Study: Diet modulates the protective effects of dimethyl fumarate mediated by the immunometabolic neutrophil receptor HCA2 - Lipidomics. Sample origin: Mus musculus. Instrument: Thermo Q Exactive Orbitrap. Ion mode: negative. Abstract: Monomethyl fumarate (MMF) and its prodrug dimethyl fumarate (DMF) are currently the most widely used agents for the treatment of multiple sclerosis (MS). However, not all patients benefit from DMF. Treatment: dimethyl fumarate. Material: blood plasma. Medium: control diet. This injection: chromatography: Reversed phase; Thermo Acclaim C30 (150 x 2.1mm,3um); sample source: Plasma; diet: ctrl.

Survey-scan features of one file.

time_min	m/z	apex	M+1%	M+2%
16.50	769.649	7.6e4	-	-
16.50	928.839	6.9e4	-	-
16.50	728.540	6.6e4	-	-
16.50	874.867	5.9e4	-	-
16.50	782.835	5.6e4	-	-
16.50	1219.854	5.2e4	-	-
16.50	996.825	4.8e4	-	-
16.50	766.863	4.4e4	-	-
16.50	1038.605	4.1e4	-	-
16.50	1021.686	4.0e4	54	-
16.50	1064.813	3.9e4	-	-
16.50	1088.735	3.6e4	-	-
16.55	826.597	3.3e5	42	13
16.55	872.685	3.2e5	-	-
16.55	885.710	2.8e5	54	19
16.55	724.875	2.0e5	14	-
16.55	791.539	1.9e5	45	-
16.55	894.585	1.7e5	48	-
16.55	900.671	1.7e5	57	-
16.55	962.572	1.3e5	58	-
16.55	781.511	1.1e5	-	-
16.55	1030.561	1.1e5	67	-
16.55	940.674	9.9e4	-	-
16.55	729.546	9.7e4	43	-
16.55	1098.548	7.3e4	56	-
16.55	953.698	7.3e4	69	-
16.55	1163.754	7.2e4	73	40
16.55	1166.535	6.4e4	-	-
16.55	942.854	5.6e4	-	-
16.55	1234.522	5.3e4	-	-
16.55	466.939	5.0e4	-	-
16.55	673.878	3.9e4	-	-
16.55	616.930	3.8e4	-	-
16.55	1302.508	3.6e4	-	-
16.59	826.680	3.6e5	50	-
16.59	847.696	2.1e5	49	20
16.59	964.661	7.8e4	-	-
16.59	1032.653	5.2e4	64	-
16.59	1033.748	3.7e4	-	-
16.59	850.822	3.7e4	-	-
16.59	700.913	3.7e4	-	-
16.62	896.677	4.3e5	63	-
16.62	966.677	4.0e4	-	-
16.62	1100.640	4.0e4	-	-
16.66	688.603	4.7e5	45	33
16.66	782.608	3.0e5	58	-
16.66	715.622	2.6e5	49	-
16.66	962.689	8.9e4	-	-
16.66	1012.587	8.2e4	-	-
16.66	915.688	7.4e4	-	-
16.66	766.620	6.0e4	-	-
16.66	1009.746	5.2e4	-	-
16.66	780.592	4.6e4	-	-
16.70	710.632	3.9e5	46	-
16.70	959.757	2.3e5	72	23
16.70	876.612	2.3e5	43	-
16.70	914.783	2.0e5	-	-
16.70	862.657	1.6e5	53	-
16.70	933.742	1.5e5	80	-
16.70	1485.595	1.4e5	69	27
16.70	734.592	1.4e5	-	-
16.70	742.659	1.4e5	59	-
16.70	1284.602	1.3e5	-	-
16.70	1461.548	1.2e5	55	47
16.70	1608.556	1.2e5	-	-
16.70	680.620	1.0e5	-	-
16.70	782.506	9.9e4	55	106
16.70	944.598	9.6e4	61	-
16.70	1243.652	8.3e4	53	-
16.70	1080.575	6.6e4	-	-
16.70	509.495	3.7e4	-	-
16.77	1335.603	6.5e5	67	26
16.77	1674.383	5.3e5	93	54
16.77	1742.369	4.9e5	93	55
16.77	1403.590	4.8e5	69	27
16.77	1810.355	4.2e5	104	50
16.77	873.711	3.7e5	43	-
16.77	1878.341	3.6e5	111	76
16.77	1471.579	3.3e5	78	30
16.77	1077.671	3.0e5	58	17
16.77	941.699	2.9e5	64	22
16.77	1009.683	2.8e5	45	16
16.77	917.650	2.7e5	57	52
16.77	1946.327	2.7e5	131	87
16.77	1281.632	2.7e5	52	17
16.77	1145.659	2.6e5	69	-
16.77	1053.626	2.5e5	63	45
16.77	876.681	2.5e5	47	-
16.77	2082.299	2.4e5	108	60
16.77	985.639	2.4e5	76	49
16.77	1213.646	2.3e5	84	17
16.77	1005.622	2.3e5	44	-
16.77	1121.613	2.2e5	62	52
16.77	1349.620	2.2e5	63	15
16.77	2014.316	2.2e5	149	90
16.77	1257.587	1.8e5	56	55
16.77	850.667	1.8e5	-	-
16.77	1148.628	1.7e5	72	-
16.77	2150.289	1.7e5	137	106
16.77	1417.607	1.7e5	73	-
16.77	851.664	1.6e5	42	-
16.77	1073.608	1.6e5	66	-
16.77	1325.575	1.6e5	70	50
16.77	1012.657	1.5e5	52	-
16.77	1080.642	1.5e5	75	-
16.77	944.670	1.5e5	50	-
16.77	1141.598	1.5e5	59	-
16.77	1209.582	1.4e5	35	-
16.77	2218.274	1.3e5	106	-
16.77	903.721	1.2e5	65	-
16.77	1216.616	1.2e5	67	-
16.77	686.425	1.1e5	-	-
16.77	2286.254	1.1e5	-	-
16.77	1553.584	1.0e5	-	-
16.77	1039.694	1.0e5	-	-
16.77	1022.761	1.0e5	85	-
16.77	1345.555	1.0e5	59	-
16.77	1352.590	9.9e4	66	-
16.77	1277.571	8.7e4	73	-
16.77	1027.604	8.5e4	-	-
16.77	1019.636	8.2e4	-	-
16.77	1107.680	8.1e4	62	-
16.77	1193.611	7.5e4	-	-
16.77	1488.564	7.4e4	-	-
16.77	1481.536	7.4e4	-	-
16.77	1195.780	7.0e4	-	-
16.77	989.649	7.0e4	-	-
16.77	1413.548	6.4e4	-	-
16.77	2354.245	6.1e4	-	-
16.77	1311.643	6.0e4	-	-
16.77	2165.308	6.0e4	72	-
16.77	867.658	5.8e4	-	-
16.77	1329.584	5.3e4	-	-
16.77	1961.349	5.1e4	-	-
16.77	1379.625	5.0e4	65	-
16.77	1203.618	4.2e4	-	-
16.77	1475.567	4.2e4	80	-
16.77	2209.251	4.1e4	-	-
16.77	1515.603	3.9e4	-	-
16.81	888.672	1.4e5	57	-
16.81	1189.766	1.1e5	74	33
16.81	650.609	6.8e4	-	-
16.81	1175.668	6.3e4	-	-
16.81	2096.314	6.3e4	122	-
16.81	708.651	5.1e4	-	-
16.81	2004.285	5.1e4	-	-
16.81	658.395	4.3e4	-	-
16.81	676.398	4.3e4	-	-
16.81	1095.590	4.2e4	-	-
16.81	1291.584	3.7e4	-	-
16.84	1539.567	2.1e5	74	33
16.84	682.637	2.1e5	50	-
16.84	1189.601	1.9e5	73	55
16.84	1607.555	1.5e5	-	-
16.84	778.578	1.2e5	54	-
16.84	1393.562	1.1e5	71	67
16.84	771.640	9.5e4	-	-
16.84	1420.579	8.7e4	83	-
16.84	1529.535	6.9e4	87	65
16.84	1407.580	6.0e4	-	-
16.84	664.626	5.7e4	-	-
16.84	1285.608	5.6e4	-	-
16.84	1543.551	4.9e4	-	-
16.84	1611.541	4.8e4	-	-
16.84	1556.557	4.5e4	-	-
16.84	1597.523	4.4e4	95	-
16.84	1342.566	4.3e4	-	-
16.84	1509.558	3.9e4	-	-
16.87	872.676	2.9e5	-	-
16.87	1739.367	1.1e5	-	-
16.87	1675.546	9.5e4	65	-
16.87	1008.740	9.5e4	-	-
16.87	1621.571	8.3e4	76	-
16.87	1554.585	8.1e4	-	-
16.87	997.747	6.5e4	-	-
16.87	1689.558	4.7e4	74	-
16.87	1447.615	4.3e4	-	-
16.87	1743.525	4.2e4	-	-
16.87	1397.568	4.0e4	-	-
16.87	495.479	4.0e4	-	-
16.90	900.717	4.0e5	59	23
16.90	870.705	2.1e5	61	-
16.90	1104.868	2.0e5	68	-
16.90	1060.651	1.4e5	61	33
16.90	1671.380	1.0e5	88	-
16.90	978.599	9.3e4	-	-
16.90	1807.354	9.3e4	112	-
16.90	938.633	8.0e4	-	-
16.90	974.588	7.5e4	-	-
16.90	914.648	6.9e4	61	55
16.90	910.611	6.6e4	-	-
16.90	1875.337	6.6e4	116	70
16.90	888.716	6.5e4	85	-
16.90	1007.734	6.1e4	-	-
16.90	1944.325	6.1e4	58	-
16.90	940.623	5.8e4	-	-
16.90	1609.554	5.3e4	-	-
16.90	2011.315	4.9e4	96	-
16.90	1034.758	4.7e4	-	-
16.93	784.624	5.9e5	52	13
16.93	992.665	4.7e5	54	19
16.93	852.613	1.2e5	53	-
16.93	920.602	7.7e4	-	-
16.93	972.590	6.8e4	-	-
16.93	1128.640	6.8e4	-	-
16.93	988.588	6.3e4	52	-
16.93	970.670	6.0e4	68	-
16.93	1196.628	5.1e4	-	-
16.93	886.712	4.9e4	-	-
16.93	878.671	4.5e4	-	-
16.96	692.622	6.1e5	46	-
16.96	646.616	3.5e5	46	-
16.96	1171.784	9.8e4	78	-
16.96	710.614	8.3e4	-	-
16.96	984.743	7.1e4	73	-
16.96	1029.764	4.4e4	-	-
16.96	1074.668	3.6e4	-	-
17.00	648.632	5.4e5	42	10
17.00	938.691	3.4e5	57	18
17.00	711.629	2.2e5	-	-
17.00	684.611	2.0e5	-	-
17.00	682.593	1.7e5	-	-
17.00	1006.679	7.9e4	64	-
17.00	1055.782	3.6e4	66	-
17.04	976.742	7.9e4	72	-
17.07	780.596	1.5e5	51	24
17.07	998.764	1.1e5	58	23
17.07	1066.752	4.2e4	62	-
17.10	1147.784	7.6e4	78	-
17.10	1002.757	5.4e4	-	-
17.10	738.666	4.8e4	-	-
17.10	692.660	4.2e4	50	-
17.17	622.618	4.9e5	43	10
17.17	685.615	2.6e5	46	11
17.17	706.640	2.4e5	51	-
17.17	658.595	2.3e5	42	34
17.17	660.634	1.3e5	52	-
17.17	810.643	8.9e4	52	17
17.17	696.611	8.5e4	-	-
17.17	723.631	7.6e4	44	-
17.21	844.648	3.9e4	-	-
17.23	952.743	7.0e4	60	-
17.23	930.704	4.1e4	39	-
17.26	982.678	9.9e4	-	-
17.29	914.690	4.3e5	59	18
17.29	1050.666	6.3e4	56	-
17.29	883.670	4.4e4	63	-
17.29	863.717	3.8e4	-	-
17.29	1254.626	3.7e4	52	-
17.31	702.620	6.9e5	46	36
17.31	984.746	5.6e5	65	24
17.31	729.639	4.3e5	47	13
17.31	555.480	1.4e5	42	-
17.31	1052.732	1.2e5	66	-
17.31	780.636	9.9e4	42	-
17.31	858.711	9.2e4	-	-
17.31	756.675	8.1e4	48	-
17.31	756.594	7.5e4	50	-
17.31	1120.720	6.5e4	70	-
17.31	826.628	6.1e4	75	-
17.31	830.547	5.6e4	-	-
17.31	1188.708	5.4e4	83	-
17.31	1118.654	4.6e4	67	-
17.31	1256.693	4.0e4	-	-
17.31	812.702	3.9e4	-	-
17.31	974.762	3.7e4	-	-
17.34	677.554	4.0e5	47	11
17.34	724.650	1.3e5	54	-
17.34	794.599	1.2e5	59	-
17.34	762.529	9.5e4	43	-
17.34	978.759	6.5e4	72	-
17.34	828.545	5.8e4	-	-
17.34	983.682	5.6e4	-	-
17.34	822.641	4.8e4	-	-
17.38	1010.763	2.2e5	76	-
17.38	796.522	1.4e5	41	87
17.38	779.540	8.3e4	49	-
17.38	748.609	7.5e4	66	-
17.38	769.511	5.8e4	72	36
17.38	762.562	5.7e4	45	73
17.38	1078.748	5.5e4	57	-
17.38	800.517	5.3e4	-	-
17.38	716.542	5.1e4	51	-
17.38	858.644	4.9e4	-	-
17.38	928.801	4.7e4	87	-
17.38	714.543	4.4e4	-	-
17.38	1084.775	4.2e4	87	-
17.42	664.629	5.0e4	-	-
17.42	961.776	4.7e4	82	-
17.42	1072.762	4.3e4	88	-
17.44	941.701	2.5e5	56	18
17.44	857.682	1.6e5	45	-
17.44	1009.688	1.4e5	57	15
17.44	1077.677	1.1e5	60	22
17.44	832.609	9.2e4	-	-
17.44	1028.778	3.8e4	83	-
17.44	509.496	3.7e4	-	-
17.47	813.690	9.7e4	60	-
17.50	836.659	4.4e4	49	-
17.53	870.710	3.4e5	60	15
17.53	824.704	1.3e5	54	13
17.53	784.628	6.7e4	57	-
17.53	935.763	6.4e4	68	-
17.53	887.696	4.6e4	47	-
17.53	1037.782	3.8e4	-	-
17.56	1191.788	4.8e4	74	36
17.59	1232.698	3.6e4	66	-
17.61	960.750	5.6e5	60	20
17.61	678.646	1.5e5	48	-
17.61	1028.736	1.0e5	67	23
17.61	1054.749	7.2e4	56	-
17.61	812.660	6.6e4	33	-
17.61	958.742	6.3e4	63	-
17.61	1096.723	5.8e4	61	-
17.61	498.787	5.6e4	-	-
17.61	512.802	5.2e4	-	-
17.61	1164.711	4.5e4	71	-
17.61	706.641	4.0e4	-	-
17.65	986.765	3.3e5	64	-
17.65	1123.789	1.1e5	73	35
17.65	1060.779	3.9e4	65	-
17.65	1009.755	3.8e4	-	-
17.65	1004.775	3.7e4	90	-
17.68	834.645	1.1e5	49	-
17.68	932.727	7.8e4	59	22
17.68	1048.767	7.7e4	65	-
17.70	1036.779	5.2e4	-	-
17.73	982.799	9.7e4	60	22
17.73	845.654	9.1e4	70	18
17.73	1149.804	5.7e4	81	33
17.73	1028.782	4.1e4	64	-
17.77	636.634	4.5e5	44	11
17.77	699.630	2.5e5	45	10
17.77	672.612	2.4e5	48	33
17.77	786.644	1.9e5	51	12
17.77	652.629	9.8e4	43	-
17.77	720.656	8.9e4	55	-
17.77	854.633	4.0e4	44	-
17.77	674.650	3.9e4	51	-
17.81	936.748	5.6e4	76	-
17.87	875.697	5.3e4	-	-
17.87	810.643	4.0e4	-	-
17.87	963.764	3.6e4	-	-
17.91	680.659	2.0e5	49	10
17.91	726.665	1.8e5	45	13
17.91	836.658	1.7e5	56	14
17.91	716.636	7.5e4	50	32
17.91	904.646	3.7e4	-	-
17.93	776.544	1.4e5	48	-
17.93	730.557	7.8e4	62	31
17.93	743.655	4.1e4	-	-
17.97	793.555	3.6e5	58	18
17.97	783.526	2.7e5	50	31
17.97	810.537	2.4e5	47	98
17.97	738.664	2.2e5	51	13
17.97	762.625	2.1e5	54	-
17.97	808.615	1.8e5	61	-
17.97	708.653	1.5e5	53	-
17.97	942.814	1.3e5	58	26
17.97	776.576	1.2e5	44	77
17.97	1334.246	1.2e5	92	70
17.97	874.693	1.1e5	-	-
17.97	924.711	1.0e5	61	20
17.97	1344.276	9.9e4	106	54
17.97	728.558	6.5e4	49	-
17.97	807.571	4.6e4	-	-
17.97	771.665	4.2e4	-	-
17.97	773.497	4.1e4	-	-
17.97	392.391	3.9e4	-	-
17.97	772.666	3.8e4	-	-
17.99	1004.772	1.7e5	63	26
17.99	710.668	5.8e4	-	-
17.99	954.758	3.7e4	-	-
18.04	1072.760	4.8e4	64	-
18.04	838.718	4.2e4	-	-
18.07	884.724	1.3e5	58	-
18.07	887.728	1.0e5	67	17
18.07	1030.789	5.1e4	69	-
18.11	859.669	2.0e5	52	-
18.11	812.659	7.3e4	57	-
18.14	890.691	1.1e5	55	17
18.14	885.689	4.4e4	69	-
18.17	916.708	1.2e5	54	17
18.17	980.777	1.0e5	67	19
18.24	1012.781	5.2e5	67	-
18.24	1080.768	1.1e5	58	-
18.24	900.713	5.8e4	55	-
18.24	1148.755	5.7e4	73	-
18.24	1216.742	4.4e4	77	-
18.24	1284.728	3.9e4	66	-
18.28	859.697	4.9e4	53	-
18.32	650.650	5.2e5	43	11
18.32	686.627	2.9e5	49	36
18.32	713.646	2.7e5	48	12
18.32	1038.794	1.1e5	62	-
18.32	666.645	8.3e4	40	-
18.35	868.745	1.3e5	59	-
18.38	740.682	8.5e4	50	13
18.38	862.614	5.0e4	66	-
18.42	694.676	7.7e4	49	-
